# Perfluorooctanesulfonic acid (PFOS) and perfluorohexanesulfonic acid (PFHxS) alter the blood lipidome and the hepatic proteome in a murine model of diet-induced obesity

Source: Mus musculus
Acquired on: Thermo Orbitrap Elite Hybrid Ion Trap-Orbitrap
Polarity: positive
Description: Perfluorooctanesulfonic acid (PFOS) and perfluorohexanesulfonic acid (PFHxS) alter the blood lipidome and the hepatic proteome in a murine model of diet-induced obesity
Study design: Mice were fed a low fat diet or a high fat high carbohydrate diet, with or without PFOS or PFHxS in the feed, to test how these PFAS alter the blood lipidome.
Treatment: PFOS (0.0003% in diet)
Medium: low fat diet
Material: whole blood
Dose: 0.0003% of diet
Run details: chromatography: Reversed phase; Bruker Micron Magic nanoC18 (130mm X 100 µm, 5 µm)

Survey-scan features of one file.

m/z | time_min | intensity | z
389.251 | 23.06 | 9.4e2 | -
565.283 | 23.11 | 1.8e4 | -
368.720 | 23.11 | 1.8e4 | 2
543.301 | 23.11 | 1.7e4 | 1
499.275 | 23.11 | 7.3e3 | -
377.233 | 23.11 | 7.1e3 | 2
457.264 | 23.19 | 1.9e4 | 2
693.410 | 23.19 | 5.5e3 | -
647.158 | 23.19 | 4.6e3 | -
541.269 | 23.19 | 2.1e3 | 2
571.764 | 23.19 | 1.3e3 | -
479.246 | 23.26 | 1.9e4 | 2
701.393 | 23.26 | 1.4e4 | 1
465.778 | 23.26 | 1.4e4 | 2
679.411 | 23.26 | 1.3e4 | 1
468.255 | 23.26 | 1.1e4 | 2
476.769 | 23.26 | 9.9e3 | 2
474.291 | 23.26 | 6.5e3 | 2
362.191 | 23.26 | 3.7e3 | -
476.238 | 23.26 | 3.6e3 | 2
547.332 | 23.26 | 3.2e3 | -
477.184 | 23.26 | 3.1e3 | -
560.773 | 23.26 | 2.5e3 | 2
558.295 | 23.26 | 2.5e3 | 2
360.033 | 23.26 | 2.3e3 | -
930.547 | 23.26 | 2.2e3 | 1
351.200 | 23.26 | 2.1e3 | -
549.782 | 23.26 | 2.0e3 | -
569.286 | 23.26 | 1.5e3 | -
571.234 | 23.26 | 1.3e3 | -
672.409 | 23.26 | 1.1e3 | -
574.242 | 23.32 | 2.9e3 | 2
737.417 | 23.32 | 2.1e3 | -
693.390 | 23.32 | 1.1e3 | -
382.015 | 23.32 | 1.0e3 | -
389.062 | 23.36 | 2.1e3 | -
469.106 | 23.36 | 1.2e3 | -
486.236 | 23.39 | 1.1e3 | -
530.216 | 23.45 | 1.1e3 | -
395.204 | 23.45 | 9.5e2 | -
